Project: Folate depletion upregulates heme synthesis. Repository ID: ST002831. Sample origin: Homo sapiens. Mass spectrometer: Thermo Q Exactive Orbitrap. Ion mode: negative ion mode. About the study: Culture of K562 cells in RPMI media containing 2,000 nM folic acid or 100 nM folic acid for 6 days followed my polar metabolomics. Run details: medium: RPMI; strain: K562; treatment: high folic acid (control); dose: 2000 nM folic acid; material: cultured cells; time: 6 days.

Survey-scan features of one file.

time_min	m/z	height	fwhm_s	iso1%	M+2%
4.07	143.035	8.8e5	17	-	-
4.11	103.004	1.2e7	9	-	-
4.11	156.030	3.9e6	30	8	-
4.11	199.036	9.5e5	30	-	-
4.15	251.067	9.6e5	26	13	-
4.18	327.036	5.5e6	4	15	-
4.18	215.020	1.5e6	24	9	-
4.18	385.041	1.1e6	4	16	-
4.25	327.036	7.2e6	4	13	3
4.25	245.030	2.9e6	15	9	-
4.25	385.041	1.1e6	8	21	-
4.29	75.009	6.5e7	17	-	-
4.29	178.051	7.4e6	28	10	-
4.29	226.036	8.8e5	19	12	-
4.33	141.067	1.0e6	15	6	-
4.40	75.009	6.3e7	9	3	1
4.40	103.004	3.0e7	19	3	1
4.40	130.998	6.0e6	13	5	-
4.40	319.067	2.5e6	26	11	7
4.40	247.046	1.6e6	22	11	-
4.43	89.024	1.1e7	6	6	-
4.43	215.067	4.7e6	19	8	-
4.43	385.041	1.0e6	5	-	-
4.45	422.094	2.3e6	17	20	4
4.47	218.103	2.8e7	11	9	1
4.47	133.014	8.5e6	11	4	-
4.47	275.021	4.6e6	9	7	2
4.47	74.001	2.6e6	9	-	-
4.47	308.992	1.8e6	7	7	5
4.47	216.051	1.7e6	19	9	-
4.47	274.025	1.2e6	6	-	-
4.49	360.111	1.1e6	9	21	-
4.51	89.024	2.1e7	9	4	-
4.51	126.019	4.3e6	9	6	-
4.51	158.046	4.0e6	13	7	-
4.51	94.980	3.1e6	11	-	-
4.51	145.014	2.5e6	11	-	-
4.51	142.014	1.6e6	6	-	-
4.51	129.019	1.4e6	9	-	-
4.51	198.041	1.3e6	15	-	-
4.53	289.037	2.0e6	9	8	-
4.54	72.993	1.8e7	13	2	-
4.54	147.030	6.1e6	13	6	-
4.54	243.081	4.5e6	12	11	5
4.54	335.062	4.2e6	15	15	3
4.54	221.066	2.2e6	13	10	-
4.54	71.014	1.6e6	13	-	-
4.54	115.004	1.6e6	15	-	-
4.54	390.068	1.4e6	22	20	11
4.54	190.036	1.3e6	15	-	-
4.54	87.009	1.2e6	15	-	-
4.54	221.030	9.6e5	11	-	-
4.54	275.040	8.9e5	16	-	-
4.56	300.072	1.8e6	16	-	-
4.58	117.019	1.5e6	15	-	-
4.61	186.041	2.8e8	15	8	1
4.61	187.024	1.0e7	17	7	1
4.61	204.051	5.1e6	17	8	-
4.63	327.036	2.1e7	14	14	3
4.63	250.057	2.3e6	18	-	-
4.65	157.014	8.7e6	19	7	1
4.65	395.071	3.6e6	14	15	-
4.65	94.980	3.6e6	9	-	-
4.65	384.057	2.9e6	23	21	4
4.65	172.025	1.8e6	19	-	-
4.65	186.049	1.7e6	17	-	-
4.65	186.048	1.0e6	17	-	-
4.65	114.020	9.3e5	22	-	-
4.72	129.019	1.8e6	15	8	-
4.72	218.030	1.2e6	22	8	-
4.79	214.036	2.7e7	17	9	1
4.79	164.072	1.5e7	17	10	-
4.79	200.020	7.9e6	19	8	-
4.79	170.046	3.9e6	17	7	-
4.83	137.036	2.4e6	17	6	-
4.83	174.099	1.4e6	17	-	-
4.83	277.020	9.5e5	15	11	-
4.90	94.981	3.6e6	61	-	-
4.90	181.051	1.6e6	19	10	-
4.92	319.067	1.3e6	24	13	4
4.94	173.009	1.6e6	22	9	-
4.97	327.036	1.1e7	4	13	2
4.97	244.046	3.8e6	17	9	1
4.97	275.021	1.7e6	5	-	-
4.97	385.041	1.5e6	4	18	-
4.97	169.014	1.3e6	52	-	-
5.01	202.036	9.6e6	30	7	1
5.01	130.051	6.0e6	24	6	-
5.01	98.025	3.4e6	24	5	-
5.01	239.067	2.0e6	25	-	-
5.06	229.035	2.1e6	27	10	-
5.08	213.040	2.2e7	24	10	1
5.08	211.025	1.0e7	26	9	2
5.08	181.014	9.0e6	24	8	-
5.08	210.041	1.0e6	41	11	-
5.12	360.057	3.1e6	27	14	-
5.12	355.031	2.5e6	28	16	3
5.12	315.083	1.0e6	25	-	-
5.12	123.020	9.5e5	17	-	-
5.12	136.028	9.0e5	13	7	-
5.19	316.067	1.6e6	35	-	-
5.23	159.041	9.2e5	26	7	-
5.26	89.024	2.4e6	9	-	-
5.26	124.004	1.0e6	7	-	-
5.30	250.057	2.1e6	27	9	-
5.30	243.051	2.1e6	25	9	-
5.30	171.077	1.7e6	15	9	-
5.32	246.062	1.1e6	16	-	-
5.41	147.030	3.5e6	13	5	-
5.41	141.007	1.0e6	9	-	-
5.44	130.087	4.2e7	15	0	-
5.44	131.091	2.8e6	17	3	-
5.44	137.104	1.2e6	15	-	-
5.44	129.019	1.2e6	22	-	-
5.44	191.020	1.1e6	28	7	-
5.44	88.004	9.5e5	28	-	-
5.48	89.024	1.3e7	11	-	-
5.55	402.051	1.7e6	37	-	-
5.59	200.020	7.7e7	41	8	1
5.59	89.024	1.3e7	26	4	1
5.59	141.007	1.5e6	15	-	-
5.59	187.042	1.3e6	9	-	-
5.59	167.994	1.2e6	39	-	-
5.59	96.009	1.2e6	24	6	-
5.62	156.030	2.7e7	41	7	1
5.62	401.048	1.1e7	37	-	-
5.62	124.004	8.4e6	41	5	1
5.62	423.029	1.7e6	38	-	-
5.62	433.074	9.5e5	17	17	5
5.70	128.035	9.9e5	35	-	-
5.88	130.087	2.1e7	17	7	-
5.95	243.014	1.2e6	24	-	-
6.06	89.024	4.2e6	11	-	-
6.20	203.082	2.7e6	17	12	-
6.20	229.083	1.3e6	18	10	-
6.24	148.044	1.3e6	17	5	5
6.55	384.057	2.3e6	9	17	3
6.60	327.036	1.7e8	10	14	3
6.60	128.035	1.8e7	9	5	-
6.60	269.078	1.3e7	11	12	1
6.60	186.041	2.4e6	11	-	-
6.60	124.988	9.5e5	9	-	-
6.64	157.014	5.1e7	11	6	1
6.64	207.051	3.6e6	19	-	-
6.64	163.014	3.5e6	9	14	-
6.64	327.015	9.2e5	9	6	-
6.67	161.009	5.9e6	24	6	-
6.67	139.999	2.5e6	11	-	-
6.67	125.996	1.2e6	9	-	-
6.69	243.014	1.0e6	9	10	-
6.71	187.025	5.2e8	11	8	1
6.71	154.999	9.4e7	11	7	1
6.71	169.014	4.5e7	11	8	1
6.71	127.004	3.8e7	13	5	1
6.71	124.988	1.1e7	11	5	-
6.71	375.057	8.0e6	9	16	4
6.71	89.024	7.3e6	9	-	-
6.71	111.009	7.1e6	9	6	-
6.71	159.030	4.0e6	11	7	-
6.71	186.017	3.4e6	15	-	-
6.71	355.031	2.8e6	10	22	-
6.71	397.039	2.7e6	9	14	-
6.71	83.014	2.6e6	11	-	-
6.71	141.019	1.8e6	11	-	-
6.71	415.052	1.7e6	10	14	1
6.71	148.985	1.7e6	11	-	-
6.71	143.035	1.3e6	13	-	-
6.71	185.009	1.1e6	13	-	-
6.71	233.030	9.4e5	14	-	-
6.74	223.025	1.7e6	45	18	-
6.74	185.022	1.5e6	11	-	-
6.74	354.047	1.4e6	12	16	4
6.74	184.025	9.3e5	13	-	-
6.74	192.051	9.0e5	15	-	-
6.78	94.981	2.3e6	15	-	-
6.82	75.009	1.0e7	6	-	-
6.82	200.020	3.2e6	13	-	-
6.85	132.030	1.6e6	9	-	-
6.87	290.034	1.2e6	12	21	5
6.89	75.009	3.5e7	11	3	1
6.89	159.011	1.5e7	11	4	1
6.89	158.014	3.7e6	11	7	16
6.89	99.009	1.2e6	13	-	-
6.92	243.051	7.9e6	14	11	2
6.92	112.052	1.9e6	13	-	-
7.00	116.072	5.5e6	15	6	-
7.03	357.046	1.2e6	13	16	4
7.03	228.999	9.9e5	23	8	-
7.03	212.020	9.3e5	22	-	-
7.11	191.020	3.2e6	26	6	-
7.11	94.981	2.9e6	48	-	-
7.11	129.019	2.6e6	15	5	-
7.14	233.030	1.3e6	15	9	-
7.21	160.025	1.1e6	13	-	-
7.25	124.988	4.4e6	33	-	-
7.29	114.056	2.0e7	13	5	-
7.29	285.073	2.9e6	11	12	1
7.29	259.093	2.0e6	11	11	1
7.29	277.056	1.9e6	12	10	2
7.29	290.052	1.4e6	11	11	2
7.32	105.019	8.5e6	9	-	-
7.34	237.061	2.6e6	11	9	3
7.36	245.078	1.6e6	13	11	-
7.50	106.022	1.2e7	11	-	-
7.50	180.066	8.3e6	17	10	-
7.50	105.023	2.6e6	15	-	-
7.50	341.018	2.3e6	11	-	-
7.50	105.015	1.8e6	9	-	-
7.50	105.024	9.3e5	19	-	-
7.54	219.032	8.7e7	22	7	2
7.54	218.035	2.2e7	22	-	-
7.54	253.002	7.3e6	14	5	3
7.54	107.023	3.0e6	15	5	-
7.54	234.991	1.0e6	9	7	-
7.61	240.015	2.6e6	14	11	2
7.61	269.030	1.3e6	16	-	-
7.65	142.014	1.9e6	11	-	-
7.65	157.014	1.0e6	24	8	-
7.68	105.019	1.2e8	9	4	-
7.68	124.988	2.2e6	17	-	-
7.74	233.030	1.4e6	15	12	-
7.75	94.981	2.7e6	11	-	-
7.75	197.009	1.9e6	22	8	-
7.79	142.014	2.2e6	11	6	-
7.79	88.004	1.3e6	7	-	-
7.83	127.004	2.1e6	20	5	-
7.83	170.993	1.4e6	17	7	-
7.86	190.036	3.5e6	28	7	-
7.90	87.020	5.4e6	13	2	-
7.90	130.014	3.9e6	28	4	-
7.94	259.046	8.8e5	12	12	-
7.97	88.004	7.3e6	13	2	1
7.97	249.042	7.3e6	16	8	2
7.97	94.980	2.8e6	34	-	-
7.97	248.046	1.7e6	17	-	-
7.97	323.079	1.0e6	13	12	-
7.97	111.020	9.8e5	15	6	-
7.97	259.093	9.0e5	12	9	-
7.99	287.052	2.7e6	14	11	-
7.99	297.025	1.8e6	19	-	-
8.01	298.057	1.1e6	14	-	-
8.08	350.073	2.5e6	18	13	-
8.08	164.039	1.4e6	13	-	-
8.12	201.052	9.2e6	13	8	-
8.15	309.063	1.1e6	13	13	-
8.15	213.004	1.1e6	19	-	-
8.19	157.012	1.3e6	11	-	-
8.21	391.001	1.5e6	16	-	-
8.22	75.009	1.4e7	6	-	-
8.22	135.024	1.4e7	11	-	-
8.22	165.040	1.1e7	15	-	-
8.22	135.022	3.5e6	13	-	-
8.22	135.020	2.8e6	13	-	-
8.22	135.071	2.4e6	9	-	-
8.26	135.030	2.6e9	13	5	1
8.26	279.053	3.0e8	30	9	2
8.26	278.056	7.3e7	31	-	-
8.26	313.023	4.4e7	11	8	5
8.26	293.049	1.8e7	12	7	3
8.26	271.067	1.4e7	13	10	5
8.26	245.043	4.5e6	10	8	-
8.26	445.051	3.5e6	11	19	2
8.26	249.042	1.8e6	6	-	-
8.26	327.036	1.1e6	6	-	-
8.26	87.009	8.8e5	17	-	-
8.28	295.012	1.7e7	11	9	4
8.29	135.035	1.8e7	13	-	-
8.29	431.050	1.7e7	10	15	3
8.29	135.034	1.1e7	15	-	-
8.29	117.019	8.9e6	13	-	-
8.29	89.024	7.9e6	13	-	-
8.29	135.037	5.7e6	15	-	-
8.29	135.038	3.9e6	13	-	-
8.29	71.014	2.0e6	13	-	-
8.29	279.069	1.7e6	31	-	-
8.33	135.072	4.0e6	13	-	-
8.33	135.011	2.5e6	11	-	-
8.33	169.014	1.2e6	24	-	-
8.37	136.033	6.9e7	9	-	-
8.40	356.026	1.4e6	17	-	-
8.44	96.970	2.5e6	9	-	-
8.44	192.988	1.0e6	11	-	-
8.47	486.110	1.2e6	24	25	3
8.51	202.036	4.2e6	19	11	-
8.51	98.967	1.2e6	17	-	-
8.51	329.063	1.1e6	15	-	-
8.54	129.019	2.5e7	11	6	1
8.54	191.020	1.3e7	11	7	-
8.54	190.036	2.5e6	11	-	-
8.54	85.029	1.6e6	9	-	-
8.54	92.928	1.4e6	13	-	-
8.54	146.867	1.3e6	9	-	-
8.54	144.870	1.2e6	9	-	-
8.54	94.925	1.0e6	13	-	-
8.54	135.073	8.7e5	9	-	-
8.56	239.003	1.7e6	11	-	-
8.58	215.033	1.9e7	11	8	33
8.58	386.049	2.5e6	14	-	-
8.58	273.072	2.2e6	9	10	-
8.58	275.041	1.9e6	12	14	14
8.58	223.025	1.7e6	14	18	-
8.58	350.073	1.7e6	20	-	-
8.58	143.010	1.6e6	9	-	-
8.58	383.047	1.2e6	8	14	-
8.58	237.061	1.0e6	11	12	-
8.58	170.009	9.1e5	11	-	-
8.60	313.023	1.1e7	4	9	-
8.60	335.042	8.7e6	11	10	3
8.60	334.046	2.1e6	11	-	-
8.60	295.012	1.9e6	5	-	-
8.60	431.050	1.2e6	9	-	-
8.62	249.042	1.1e6	15	7	-
8.65	486.110	9.9e5	11	18	7
8.65	118.051	8.9e5	6	-	-
8.69	378.098	1.8e6	12	18	-
8.72	118.051	2.4e6	6	-	-
8.72	153.019	2.3e6	26	8	-
8.76	292.072	3.9e6	13	-	-
8.76	294.069	1.3e6	13	-	-
8.79	154.062	4.1e6	15	7	-
8.79	392.133	1.5e6	12	15	3
8.81	242.080	4.4e6	13	8	1
8.83	171.006	3.0e7	13	3	1
8.83	318.096	1.5e7	13	10	2
8.83	256.095	7.0e6	11	9	1
8.83	197.022	5.7e6	13	5	-
8.83	215.020	1.4e6	15	10	-
8.83	428.109	1.4e6	10	13	2
8.83	226.048	1.1e6	12	6	-
8.87	165.040	1.6e7	13	6	-
8.87	130.051	7.5e6	11	5	-
8.87	273.072	1.6e6	13	11	3
8.87	442.123	1.0e6	11	14	4
8.89	309.063	1.0e7	9	10	3
8.89	339.074	2.8e6	9	10	2
8.89	308.067	2.5e6	10	-	-
8.90	113.035	4.5e6	15	4	-
8.90	185.020	4.2e6	15	8	-
8.90	228.999	1.1e6	14	9	-
8.92	353.090	2.4e6	13	13	-
8.92	300.017	8.7e5	10	13	-
8.97	155.994	1.4e7	17	5	1
8.97	359.062	2.0e6	13	15	-
8.99	323.079	1.0e7	34	10	3
9.01	322.083	2.6e6	18	-	-
9.01	346.056	1.4e6	12	12	-
9.05	329.051	1.7e6	13	14	2
9.05	367.105	1.0e6	10	13	-
9.08	318.076	1.6e6	14	17	3
9.08	113.024	1.0e6	26	-	-
9.10	354.047	1.2e6	11	16	-
9.12	662.103	1.1e7	12	24	6
9.12	540.053	7.4e6	12	17	3
9.12	94.980	2.8e6	32	-	-
9.12	383.100	2.3e6	7	14	4
9.15	195.051	1.6e7	11	7	1
9.15	339.074	3.1e6	7	10	2
9.17	245.030	2.3e6	13	10	-
9.19	86.025	1.4e6	6	-	-
9.19	313.113	1.1e6	10	9	-
9.19	399.095	8.9e5	8	18	-
9.23	145.062	1.2e8	13	6	1
9.23	127.051	1.0e7	13	5	1
9.23	128.035	5.3e6	13	5	-
9.23	167.044	2.1e6	13	5	-
9.23	201.019	8.7e5	13	-	-
9.26	332.062	1.3e6	19	14	-
9.30	124.007	1.7e6	13	-	-
9.30	118.051	9.1e5	13	-	-
9.33	186.004	1.4e8	15	7	1
9.33	114.019	8.3e7	15	5	1
9.33	373.016	8.5e6	13	14	3
9.33	394.998	3.4e6	12	13	3
9.33	141.007	2.0e6	11	8	-
9.33	142.014	1.7e6	15	7	-
9.37	131.046	9.9e6	13	4	-
9.37	113.036	1.9e6	9	-	-
9.51	493.088	2.1e6	15	19	5
9.51	359.062	1.2e6	12	13	4
9.51	635.144	1.1e6	11	26	11
9.53	306.076	1.9e8	13	11	4
9.53	613.162	2.1e6	9	24	11
9.53	328.058	1.8e6	14	12	6
9.55	152.534	4.7e6	13	12	-
9.55	272.088	2.5e6	14	13	-
9.57	306.091	9.4e5	11	12	-
9.58	94.980	2.9e6	21	-	-
9.58	476.098	1.9e6	12	17	3
9.62	104.035	9.3e5	6	-	-
9.65	318.046	6.0e6	12	13	3
9.65	110.985	1.2e6	13	-	-
9.69	214.048	1.7e7	13	6	1
9.69	203.020	4.8e6	19	-	-
9.69	104.035	2.1e6	11	-	-
9.69	315.081	1.4e6	9	8	3
9.69	416.083	1.2e6	14	17	4
9.69	74.025	1.1e6	11	-	-
9.69	202.003	8.7e5	17	-	-
9.71	329.112	3.1e6	10	11	2
9.72	146.046	1.8e8	13	6	1
